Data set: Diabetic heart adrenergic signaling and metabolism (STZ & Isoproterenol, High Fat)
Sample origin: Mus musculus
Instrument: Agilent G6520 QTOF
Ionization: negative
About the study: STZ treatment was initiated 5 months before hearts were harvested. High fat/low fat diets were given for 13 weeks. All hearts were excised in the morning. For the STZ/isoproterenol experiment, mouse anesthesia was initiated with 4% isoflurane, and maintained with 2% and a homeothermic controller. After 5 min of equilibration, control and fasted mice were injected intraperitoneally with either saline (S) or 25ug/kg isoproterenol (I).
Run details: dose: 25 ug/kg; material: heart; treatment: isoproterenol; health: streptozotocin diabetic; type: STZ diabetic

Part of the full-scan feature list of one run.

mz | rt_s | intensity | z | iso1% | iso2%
231.981 | 1261 | 9.0e2 | - | - | -
260.994 | 1264 | 3.4e3 | - | - | -
195.893 | 1264 | 9.3e2 | - | - | -
337.880 | 1265 | 8.5e2 | - | - | -
138.931 | 1266 | 1.1e3 | - | - | -
136.930 | 1267 | 2.0e3 | - | - | -
489.261 | 1267 | 8.8e2 | - | - | -
396.845 | 1268 | 1.4e3 | - | - | -
116.944 | 1268 | 1.3e3 | - | - | -
214.902 | 1271 | 2.1e3 | - | - | -
312.886 | 1271 | 1.6e3 | - | - | -
138.929 | 1271 | 9.9e2 | - | - | -
156.933 | 1272 | 1.4e3 | - | - | -
489.253 | 1272 | 8.2e2 | - | - | -
198.942 | 1273 | 1.8e3 | - | - | -
112.929 | 1273 | 1.2e3 | - | - | -
196.897 | 1274 | 1.5e3 | - | - | -
364.872 | 1275 | 1.8e3 | - | - | -
487.261 | 1275 | 1.2e3 | 1 | 37 | -
332.844 | 1275 | 9.7e2 | - | - | -
208.922 | 1276 | 4.5e3 | - | - | -
268.886 | 1277 | 9.2e2 | - | - | -
461.250 | 1278 | 1.3e3 | - | - | -
132.859 | 1278 | 8.4e2 | - | - | -
136.927 | 1279 | 2.8e3 | - | - | -
312.892 | 1279 | 1.6e3 | - | - | -
287.898 | 1279 | 1.5e3 | - | - | -
210.919 | 1280 | 2.4e3 | - | - | -
366.875 | 1280 | 8.3e2 | - | - | -
176.891 | 1281 | 1.1e3 | - | - | -
155.936 | 1281 | 1.0e3 | - | - | -
292.876 | 1282 | 3.6e3 | 1 | 25 | -
476.073 | 1282 | 2.0e3 | - | - | -
311.891 | 1282 | 8.8e2 | - | - | -
233.911 | 1283 | 4.1e3 | - | - | -
288.896 | 1283 | 3.7e3 | - | - | -
310.886 | 1283 | 2.0e3 | - | - | -
257.910 | 1283 | 1.2e3 | - | - | -
259.906 | 1284 | 9.4e2 | - | - | -
332.842 | 1284 | 8.9e2 | - | - | -
336.882 | 1287 | 2.7e3 | - | - | -
358.106 | 1287 | 1.7e3 | - | - | -
344.094 | 1288 | 2.1e3 | - | - | -
261.058 | 1289 | 1.7e3 | - | - | -
351.841 | 1289 | 1.1e3 | - | - | -
421.984 | 1289 | 9.9e2 | - | - | -
440.007 | 1290 | 1.5e3 | 1 | 26 | -
399.988 | 1290 | 1.4e3 | - | - | -
419.988 | 1290 | 1.3e3 | - | - | -
273.868 | 1291 | 3.4e3 | - | - | -
136.882 | 1291 | 2.6e3 | - | - | -
247.042 | 1291 | 2.3e3 | - | - | -
159.881 | 1291 | 1.3e3 | - | - | -
405.989 | 1291 | 1.2e3 | - | - | -
748.024 | 1291 | 1.1e3 | - | - | -
461.957 | 1291 | 9.6e2 | - | - | -
270.878 | 1291 | 9.6e2 | - | - | -
732.050 | 1292 | 2.9e3 | - | - | -
428.816 | 1292 | 9.2e2 | - | - | -
283.249 | 1294 | 1.5e3 | - | - | -
1058.101 | 1294 | 9.9e2 | 1 | 48 | -
385.980 | 1295 | 2.0e3 | - | - | -
747.293 | 1295 | 1.8e3 | 1 | 58 | 19
442.933 | 1295 | 1.4e3 | - | - | -
96.962 | 1295 | 1.1e3 | - | - | -
482.947 | 1295 | 8.5e2 | - | - | -
1081.050 | 1296 | 1.3e3 | - | - | -
371.007 | 1296 | 1.2e3 | - | - | -
449.995 | 1297 | 9.9e2 | - | - | -
718.042 | 1298 | 4.5e3 | - | - | -
1065.075 | 1298 | 3.7e3 | 1 | 46 | -
267.059 | 1298 | 1.9e3 | - | - | -
510.957 | 1298 | 1.8e3 | - | - | -
420.949 | 1298 | 1.5e3 | - | - | -
640.911 | 1298 | 1.5e3 | 1 | 40 | -
405.982 | 1298 | 1.4e3 | - | - | -
432.983 | 1298 | 1.1e3 | 1 | 40 | -
776.990 | 1298 | 1.0e3 | - | - | -
588.933 | 1298 | 9.4e2 | 1 | 45 | -
444.990 | 1299 | 4.7e3 | 1 | 17 | -
562.936 | 1299 | 4.7e3 | 1 | 32 | 27
426.983 | 1299 | 2.6e3 | - | - | -
262.990 | 1299 | 2.5e3 | - | - | -
466.972 | 1299 | 2.4e3 | - | - | -
577.035 | 1299 | 2.1e3 | - | - | -
150.970 | 1299 | 1.9e3 | - | - | -
484.958 | 1299 | 1.5e3 | 1 | 32 | -
192.978 | 1299 | 1.4e3 | - | - | -
291.068 | 1299 | 1.2e3 | - | - | -
658.922 | 1299 | 1.1e3 | 1 | 54 | 37
739.019 | 1300 | 3.7e3 | 1 | 29 | -
450.994 | 1300 | 3.1e3 | 1 | 23 | 13
390.985 | 1300 | 2.3e3 | - | - | -
1087.054 | 1300 | 1.6e3 | - | - | -
703.046 | 1300 | 1.5e3 | 1 | 38 | -
386.979 | 1300 | 1.4e3 | - | - | -
138.970 | 1300 | 1.3e3 | - | - | -
291.072 | 1300 | 1.1e3 | - | - | -
373.018 | 1300 | 9.9e2 | - | - | -
755.008 | 1301 | 3.2e3 | 1 | 33 | -
426.973 | 1301 | 2.6e3 | - | - | -
719.026 | 1301 | 2.0e3 | - | - | -
528.968 | 1301 | 1.4e3 | 1 | 37 | -
1067.063 | 1302 | 9.6e2 | 1 | 36 | -
1103.031 | 1302 | 8.6e2 | 1 | 46 | -
524.923 | 1305 | 2.0e3 | - | - | -
422.945 | 1305 | 8.7e2 | - | - | -
114.925 | 1306 | 1.1e3 | - | - | -
740.025 | 1306 | 1.1e3 | - | - | -
449.987 | 1306 | 8.3e2 | - | - | -
192.899 | 1308 | 3.4e3 | - | - | -
135.885 | 1308 | 2.5e3 | - | - | -
178.879 | 1308 | 2.3e3 | - | - | -
132.892 | 1308 | 1.4e3 | - | - | -
159.882 | 1309 | 2.5e3 | - | - | -
177.884 | 1309 | 2.3e3 | - | - | -
117.920 | 1309 | 1.4e3 | - | - | -
174.938 | 1309 | 1.3e3 | - | - | -
310.971 | 1309 | 8.3e2 | - | - | -
174.891 | 1310 | 1.0e3 | - | - | -
274.867 | 1311 | 4.7e3 | 1 | 19 | -
428.818 | 1311 | 1.4e3 | 1 | 36 | 28
138.968 | 1311 | 9.6e2 | - | - | -
357.065 | 1313 | 1.8e3 | - | - | -
303.068 | 1316 | 2.3e3 | - | - | -
637.085 | 1316 | 1.5e3 | - | - | -
388.974 | 1316 | 1.3e3 | - | - | -
123.997 | 1316 | 1.1e3 | - | - | -
132.021 | 1317 | 4.1e3 | - | - | -
202.023 | 1317 | 2.4e3 | - | - | -
174.942 | 1317 | 1.5e3 | - | - | -
168.019 | 1318 | 2.9e3 | - | - | -
227.054 | 1318 | 1.5e3 | - | - | -
96.002 | 1318 | 1.4e3 | - | - | -
389.052 | 1318 | 1.1e3 | - | - | -
156.936 | 1318 | 1.1e3 | - | - | -
646.089 | 1318 | 9.8e2 | - | - | -
588.118 | 1319 | 3.2e3 | 1 | 23 | -
311.031 | 1319 | 2.0e3 | 1 | 23 | -
406.054 | 1319 | 1.6e3 | - | - | -
173.045 | 1319 | 1.5e3 | - | - | -
397.984 | 1319 | 1.4e3 | - | - | -
427.033 | 1319 | 1.1e3 | - | - | -
279.998 | 1320 | 1.4e3 | - | - | -
422.067 | 1320 | 1.4e3 | - | - | -
325.089 | 1320 | 1.3e3 | - | - | -
435.995 | 1321 | 3.5e3 | 1 | 23 | -
597.122 | 1321 | 2.5e3 | 1 | 25 | -
684.110 | 1321 | 2.3e3 | 1 | 25 | -
114.996 | 1321 | 1.4e3 | - | - | -
938.959 | 1321 | 8.6e2 | - | - | -
369.544 | 1321 | 8.4e2 | - | - | -
686.098 | 1322 | 1.4e3 | - | - | -
513.970 | 1322 | 1.4e3 | - | - | -
175.032 | 1323 | 4.3e3 | - | - | -
686.093 | 1323 | 1.4e3 | - | - | -
198.942 | 1324 | 1.5e3 | - | - | -
208.922 | 1325 | 3.5e3 | - | - | -
310.885 | 1325 | 1.5e3 | - | - | -
274.870 | 1325 | 1.4e3 | 3 | 41 | -
293.875 | 1325 | 9.6e2 | - | - | -
275.003 | 1326 | 3.4e3 | - | - | -
233.910 | 1326 | 3.1e3 | - | - | -
210.918 | 1326 | 1.6e3 | - | - | -
364.873 | 1326 | 1.4e3 | - | - | -
214.903 | 1326 | 1.2e3 | - | - | -
330.897 | 1326 | 1.0e3 | - | - | -
259.906 | 1326 | 9.7e2 | - | - | -
451.120 | 1326 | 8.8e2 | - | - | -
234.908 | 1327 | 2.6e3 | - | - | -
233.911 | 1327 | 2.2e3 | - | - | -
214.900 | 1327 | 1.4e3 | - | - | -
116.944 | 1327 | 1.4e3 | - | - | -
337.881 | 1327 | 9.6e2 | - | - | -
292.876 | 1328 | 3.0e3 | - | - | -
396.845 | 1328 | 1.4e3 | - | - | -
687.027 | 1328 | 9.6e2 | - | - | -
665.041 | 1329 | 4.8e3 | 1 | 23 | 9
332.013 | 1329 | 1.6e3 | - | - | -
396.849 | 1329 | 1.2e3 | - | - | -
386.969 | 1330 | 2.0e3 | 1 | 25 | -
308.994 | 1330 | 1.4e3 | - | - | -
687.018 | 1330 | 1.1e3 | - | - | -
346.036 | 1330 | 8.7e2 | - | - | -
157.003 | 1331 | 2.2e3 | - | - | -
125.016 | 1331 | 1.5e3 | - | - | -
828.959 | 1331 | 1.1e3 | - | - | -
156.934 | 1334 | 1.2e3 | - | - | -
579.002 | 1335 | 2.6e3 | - | - | -
580.018 | 1335 | 1.4e3 | - | - | -
286.902 | 1335 | 1.0e3 | - | - | -
116.951 | 1336 | 1.2e3 | - | - | -
300.998 | 1337 | 2.2e3 | - | - | -
412.061 | 1338 | 1.0e3 | - | - | -
212.987 | 1339 | 2.6e3 | - | - | -
193.012 | 1340 | 4.5e3 | - | - | -
116.017 | 1340 | 2.8e3 | - | - | -
425.072 | 1340 | 2.0e3 | 1 | 27 | -
67.014 | 1340 | 1.5e3 | - | - | -
248.964 | 1340 | 1.2e3 | - | - | -
85.023 | 1341 | 3.0e3 | - | - | -
452.929 | 1341 | 1.5e3 | - | - | -
168.994 | 1341 | 1.1e3 | - | - | -
228.989 | 1342 | 1.8e3 | - | - | -
661.044 | 1342 | 1.2e3 | - | - | -
147.020 | 1343 | 3.7e3 | - | - | -
410.063 | 1343 | 1.5e3 | - | - | -
378.973 | 1344 | 2.7e3 | - | - | -
87.002 | 1344 | 2.6e3 | - | - | -
405.008 | 1344 | 1.1e3 | - | - | -
194.925 | 1344 | 9.0e2 | - | - | -
603.934 | 1345 | 9.0e2 | - | - | -
234.909 | 1345 | 8.6e2 | - | - | -
411.058 | 1347 | 4.6e3 | 1 | 24 | -
154.985 | 1347 | 2.2e3 | - | - | -
374.952 | 1348 | 4.5e3 | 1 | 23 | -
764.017 | 1349 | 2.4e3 | 1 | 26 | -
451.929 | 1350 | 1.9e3 | - | - | -
528.902 | 1350 | 1.4e3 | - | - | -
452.925 | 1350 | 1.1e3 | - | - | -
449.931 | 1351 | 1.9e3 | - | - | -
461.247 | 1351 | 8.3e2 | - | - | -
228.998 | 1358 | 1.6e3 | - | - | -
156.938 | 1358 | 9.3e2 | - | - | -
172.993 | 1362 | 4.6e3 | - | - | -
196.963 | 1363 | 1.0e3 | - | - | -
196.894 | 1366 | 1.5e3 | - | - | -
168.979 | 1367 | 1.8e3 | - | - | -
350.842 | 1369 | 9.8e2 | - | - | -
559.043 | 1369 | 9.8e2 | - | - | -
194.898 | 1370 | 3.5e3 | - | - | -
287.897 | 1373 | 1.6e3 | - | - | -
364.871 | 1375 | 1.9e3 | - | - | -
311.891 | 1375 | 1.1e3 | - | - | -
174.943 | 1377 | 1.8e3 | - | - | -
196.892 | 1377 | 1.7e3 | - | - | -
176.033 | 1379 | 8.8e2 | - | - | -
116.947 | 1380 | 1.4e3 | - | - | -
230.902 | 1380 | 8.4e2 | - | - | -
366.871 | 1383 | 9.4e2 | - | - | -
352.839 | 1384 | 9.0e2 | - | - | -
155.936 | 1385 | 1.4e3 | - | - | -
324.919 | 1390 | 2.8e3 | - | - | -
314.890 | 1390 | 9.3e2 | - | - | -
246.945 | 1390 | 8.4e2 | - | - | -
168.971 | 1391 | 2.7e3 | - | - | -
402.893 | 1391 | 1.6e3 | - | - | -
78.953 | 1391 | 1.6e3 | - | - | -
150.961 | 1391 | 1.1e3 | - | - | -
156.934 | 1392 | 1.5e3 | - | - | -
150.958 | 1392 | 1.0e3 | - | - | -
294.872 | 1392 | 9.7e2 | - | - | -
293.875 | 1393 | 1.0e3 | - | - | -
395.847 | 1394 | 8.9e2 | - | - | -
356.060 | 1398 | 9.5e2 | - | - | -
713.139 | 1400 | 8.4e2 | - | - | -
312.890 | 1402 | 2.1e3 | - | - | -
314.887 | 1403 | 9.1e2 | - | - | -
418.090 | 1408 | 1.8e3 | - | - | -
1121.979 | 1409 | 8.3e2 | - | - | -
294.977 | 1412 | 8.4e2 | - | - | -
350.842 | 1415 | 1.1e3 | - | - | -
287.895 | 1416 | 1.4e3 | - | - | -
293.876 | 1416 | 1.1e3 | - | - | -
330.899 | 1417 | 8.3e2 | - | - | -
116.951 | 1418 | 1.4e3 | - | - | -
314.890 | 1418 | 1.1e3 | - | - | -
134.885 | 1419 | 9.0e2 | - | - | -
370.851 | 1421 | 8.3e2 | - | - | -
366.871 | 1426 | 1.0e3 | - | - | -
288.894 | 1428 | 3.6e3 | - | - | -
210.918 | 1430 | 2.2e3 | - | - | -
156.935 | 1430 | 1.3e3 | - | - | -
116.953 | 1432 | 1.4e3 | - | - | -
272.868 | 1434 | 3.2e3 | - | - | -
281.235 | 1434 | 1.4e3 | - | - | -
214.904 | 1438 | 1.3e3 | - | - | -
357.075 | 1438 | 1.1e3 | - | - | -
262.991 | 1439 | 3.8e3 | 1 | 17 | -
396.846 | 1439 | 3.3e3 | - | - | -
463.956 | 1439 | 2.3e3 | - | - | -
294.979 | 1439 | 1.1e3 | - | - | -
158.914 | 1439 | 1.0e3 | - | - | -
395.850 | 1439 | 9.7e2 | - | - | -
559.043 | 1439 | 9.4e2 | 1 | 35 | -
306.060 | 1440 | 4.1e3 | - | - | -
503.977 | 1440 | 2.4e3 | 1 | 25 | -
474.822 | 1440 | 2.0e3 | - | - | -
346.038 | 1440 | 1.5e3 | - | - | -
581.949 | 1440 | 1.2e3 | - | - | -
534.786 | 1440 | 1.1e3 | - | - | -
469.958 | 1440 | 1.1e3 | - | - | -
357.072 | 1441 | 1.2e3 | - | - | -
347.026 | 1441 | 1.2e3 | - | - | -
469.963 | 1441 | 1.2e3 | - | - | -
485.956 | 1441 | 1.2e3 | - | - | -
525.958 | 1442 | 1.1e3 | - | - | -
407.993 | 1442 | 1.0e3 | - | - | -
603.934 | 1442 | 8.6e2 | - | - | -
483.959 | 1443 | 1.2e3 | - | - | -
371.956 | 1443 | 9.1e2 | - | - | -
176.907 | 1444 | 9.0e2 | - | - | -
398.843 | 1445 | 8.8e2 | - | - | -
338.973 | 1446 | 3.5e3 | - | - | -
344.992 | 1446 | 2.2e3 | - | - | -
116.951 | 1448 | 1.7e3 | - | - | -
360.953 | 1448 | 8.5e2 | - | - | -
314.890 | 1451 | 9.6e2 | - | - | -
352.841 | 1452 | 1.0e3 | - | - | -
276.920 | 1455 | 9.0e2 | - | - | -
214.901 | 1456 | 2.0e3 | - | - | -
210.918 | 1456 | 1.9e3 | - | - | -
194.908 | 1456 | 1.9e3 | - | - | -
287.898 | 1459 | 1.2e3 | - | - | -
294.878 | 1459 | 1.0e3 | - | - | -
366.871 | 1460 | 9.6e2 | - | - | -
338.876 | 1464 | 1.0e3 | - | - | -
350.843 | 1465 | 1.2e3 | - | - | -
138.931 | 1466 | 1.1e3 | - | - | -
347.027 | 1467 | 8.5e2 | - | - | -
370.848 | 1469 | 9.6e2 | - | - | -
311.893 | 1469 | 8.6e2 | - | - | -
310.885 | 1471 | 2.5e3 | - | - | -
309.491 | 1473 | 2.6e3 | - | - | -
329.469 | 1474 | 1.0e3 | - | - | -
312.484 | 1475 | 2.8e3 | - | - | -
293.876 | 1475 | 1.5e3 | - | - | -
625.983 | 1476 | 1.3e3 | - | - | -
114.995 | 1476 | 1.2e3 | - | - | -
659.948 | 1476 | 8.9e2 | - | - | -
266.074 | 1477 | 2.7e3 | 1 | 16 | -
562.000 | 1477 | 1.6e3 | - | - | -
78.953 | 1477 | 1.4e3 | - | - | -
251.495 | 1477 | 1.3e3 | - | - | -
677.962 | 1477 | 1.2e3 | - | - | -
600.985 | 1477 | 9.3e2 | - | - | -
162.067 | 1477 | 9.3e2 | - | - | -
176.885 | 1477 | 9.1e2 | - | - | -
346.038 | 1478 | 4.3e3 | - | - | -
382.082 | 1478 | 3.7e3 | - | - | -
290.983 | 1478 | 1.6e3 | - | - | -
338.974 | 1478 | 1.5e3 | 2 | 58 | -
925.105 | 1478 | 1.5e3 | 1 | 55 | -
677.957 | 1478 | 1.4e3 | - | - | -
418.056 | 1478 | 1.3e3 | - | - | -
273.496 | 1478 | 9.0e2 | - | - | -
603.939 | 1478 | 8.9e2 | - | - | -
500.000 | 1479 | 4.3e3 | 1 | 21 | 18
581.973 | 1479 | 3.5e3 | 1 | 31 | -
506.006 | 1479 | 2.2e3 | - | - | -
250.044 | 1479 | 1.3e3 | - | - | -
238.505 | 1479 | 1.1e3 | - | - | -
643.989 | 1479 | 1.1e3 | - | - | -
210.987 | 1479 | 1.0e3 | - | - | -
541.983 | 1479 | 1.0e3 | - | - | -
442.048 | 1479 | 1.0e3 | - | - | -
347.482 | 1479 | 1.0e3 | - | - | -
269.504 | 1480 | 3.6e3 | 2 | 24 | -
206.056 | 1480 | 3.6e3 | - | - | -
299.487 | 1480 | 2.8e3 | 2 | 33 | -
342.466 | 1480 | 1.6e3 | 2 | 39 | -
504.000 | 1480 | 1.5e3 | 1 | 34 | -
352.842 | 1480 | 1.5e3 | - | - | -
209.024 | 1480 | 1.4e3 | - | - | -
566.015 | 1480 | 1.3e3 | 1 | 41 | -
339.469 | 1480 | 9.8e2 | - | - | -
947.081 | 1480 | 8.9e2 | 1 | 46 | -
308.993 | 1481 | 4.8e3 | 1 | 19 | -
290.482 | 1481 | 4.7e3 | 1 | 13 | -
172.513 | 1481 | 4.3e3 | - | - | -
599.985 | 1481 | 2.7e3 | - | - | -
377.462 | 1481 | 1.2e3 | 2 | 53 | -
347.035 | 1481 | 9.5e2 | - | - | -
338.474 | 1482 | 3.0e3 | - | - | -
194.898 | 1482 | 2.7e3 | - | - | -
274.866 | 1482 | 1.7e3 | - | - | -
312.981 | 1482 | 1.1e3 | - | - | -
261.504 | 1482 | 1.1e3 | - | - | -
370.850 | 1484 | 1.3e3 | - | - | -
230.902 | 1485 | 1.0e3 | - | - | -
294.872 | 1486 | 1.2e3 | - | - | -
311.890 | 1488 | 9.6e2 | - | - | -
318.868 | 1489 | 1.1e3 | - | - | -
233.032 | 1489 | 9.0e2 | - | - | -
196.893 | 1490 | 1.4e3 | - | - | -
330.901 | 1490 | 9.9e2 | - | - | -
156.936 | 1492 | 1.5e3 | - | - | -
281.230 | 1498 | 1.0e3 | - | - | -
260.904 | 1499 | 1.1e3 | - | - | -
116.951 | 1500 | 1.8e3 | - | - | -
338.879 | 1500 | 1.3e3 | - | - | -
337.881 | 1501 | 1.9e3 | - | - | -
223.990 | 1501 | 8.9e2 | - | - | -
176.036 | 1504 | 8.7e2 | - | - | -
155.937 | 1505 | 1.6e3 | - | - | -
293.873 | 1505 | 1.1e3 | - | - | -
174.944 | 1506 | 2.0e3 | - | - | -
287.898 | 1506 | 1.2e3 | - | - | -
350.842 | 1509 | 1.0e3 | - | - | -
441.999 | 1510 | 1.2e3 | - | - | -
